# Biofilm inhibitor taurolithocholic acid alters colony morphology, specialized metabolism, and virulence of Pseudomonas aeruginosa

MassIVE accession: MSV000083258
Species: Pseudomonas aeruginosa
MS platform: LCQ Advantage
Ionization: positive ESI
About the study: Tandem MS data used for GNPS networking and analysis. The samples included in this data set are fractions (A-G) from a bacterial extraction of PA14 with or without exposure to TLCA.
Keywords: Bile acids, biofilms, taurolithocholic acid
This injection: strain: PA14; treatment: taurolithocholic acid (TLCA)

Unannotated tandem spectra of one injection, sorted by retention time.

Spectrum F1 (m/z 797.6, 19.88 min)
No. | mass/charge | Abund %
---: | ---: | ---:
1 | 797.4 | 100
2 | 786.6 | 30
3 | 753.1 | 10
4 | 751.0 | 15
5 | 718.5 | 13
6 | 622.0 | 31
7 | 557.9 | 25
8 | 517.6 | 19
9 | 441.1 | 17
10 | 373.9 | 22

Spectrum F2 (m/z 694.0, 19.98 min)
No. | mass/charge | Abund %
---: | ---: | ---:
1 | 694.2 | 100
2 | 644.2 | 30
3 | 611.3 | 79
4 | 578.1 | 21
5 | 569.0 | 20
6 | 564.8 | 12
7 | 551.0 | 23
8 | 486.5 | 24
9 | 372.8 | 40
10 | 342.2 | 13

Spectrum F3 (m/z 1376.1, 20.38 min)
No. | mass/charge | Abund %
---: | ---: | ---:
1 | 1270.7 | 3
2 | 1229.3 | 100
3 | 1179.2 | 6
4 | 1083.1 | 69
5 | 991.0 | 22
6 | 845.2 | 7
7 | 699.0 | 85
8 | 569.7 | 5
9 | 569.0 | 6
10 | 553.0 | 8

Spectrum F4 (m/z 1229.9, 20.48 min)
No. | mass/charge | Abund %
---: | ---: | ---:
1 | 1229.5 | 11
2 | 1138.5 | 17
3 | 1083.1 | 100
4 | 1033.1 | 3
5 | 724.2 | 43
6 | 699.1 | 28
7 | 584.6 | 6
8 | 583.6 | 31
9 | 552.6 | 7
10 | 466.9 | 27

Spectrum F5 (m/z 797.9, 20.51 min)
No. | mass/charge | Abund %
---: | ---: | ---:
1 | 751.2 | 24
2 | 651.1 | 61
3 | 645.4 | 33
4 | 599.4 | 46
5 | 591.4 | 45
6 | 570.5 | 100
7 | 430.9 | 44
8 | 406.8 | 32
9 | 328.1 | 37
10 | 256.1 | 35

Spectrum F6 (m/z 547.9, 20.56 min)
No. | mass/charge | Abund %
---: | ---: | ---:
1 | 530.5 | 15
2 | 512.5 | 3
3 | 384.6 | 100
4 | 383.7 | 5
5 | 366.5 | 3
6 | 196.6 | 6
7 | 188.6 | 11
8 | 170.6 | 4

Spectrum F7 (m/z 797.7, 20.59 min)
No. | mass/charge | Abund %
---: | ---: | ---:
1 | 797.3 | 100
2 | 780.8 | 55
3 | 779.4 | 25
4 | 723.8 | 44
5 | 707.0 | 40
6 | 635.0 | 42
7 | 593.9 | 26
8 | 584.2 | 31
9 | 553.2 | 30
10 | 455.4 | 51

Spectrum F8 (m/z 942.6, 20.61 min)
No. | mass/charge | Abund %
---: | ---: | ---:
1 | 942.5 | 100
2 | 912.0 | 16
3 | 896.0 | 22
4 | 868.2 | 41
5 | 795.2 | 32
6 | 600.4 | 17
7 | 584.7 | 18
8 | 582.2 | 16
9 | 552.8 | 33
10 | 355.8 | 33

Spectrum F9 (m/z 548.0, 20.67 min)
No. | mass/charge | Abund %
---: | ---: | ---:
1 | 530.5 | 12
2 | 512.7 | 2
3 | 384.6 | 100
4 | 383.7 | 3
5 | 366.7 | 2
6 | 196.7 | 5
7 | 188.5 | 10
8 | 170.7 | 4

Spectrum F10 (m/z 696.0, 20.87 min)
No. | mass/charge | Abund %
---: | ---: | ---:
1 | 696.2 | 25
2 | 678.1 | 100
3 | 649.7 | 4
4 | 579.9 | 15
5 | 277.0 | 23

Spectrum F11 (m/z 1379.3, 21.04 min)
No. | mass/charge | Abund %
---: | ---: | ---:
1 | 1329.9 | 10
2 | 1233.2 | 82
3 | 1087.2 | 73
4 | 1086.4 | 27
5 | 730.4 | 12
6 | 707.7 | 17
7 | 701.1 | 100
8 | 586.7 | 17
9 | 555.0 | 13
10 | 495.3 | 10

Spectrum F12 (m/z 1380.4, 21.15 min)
No. | mass/charge | Abund %
---: | ---: | ---:
1 | 1234.4 | 13
2 | 1233.2 | 100
3 | 1088.3 | 11
4 | 1087.2 | 71
5 | 993.0 | 25
6 | 847.1 | 6
7 | 702.2 | 12
8 | 701.1 | 98
9 | 572.3 | 7
10 | 555.1 | 7
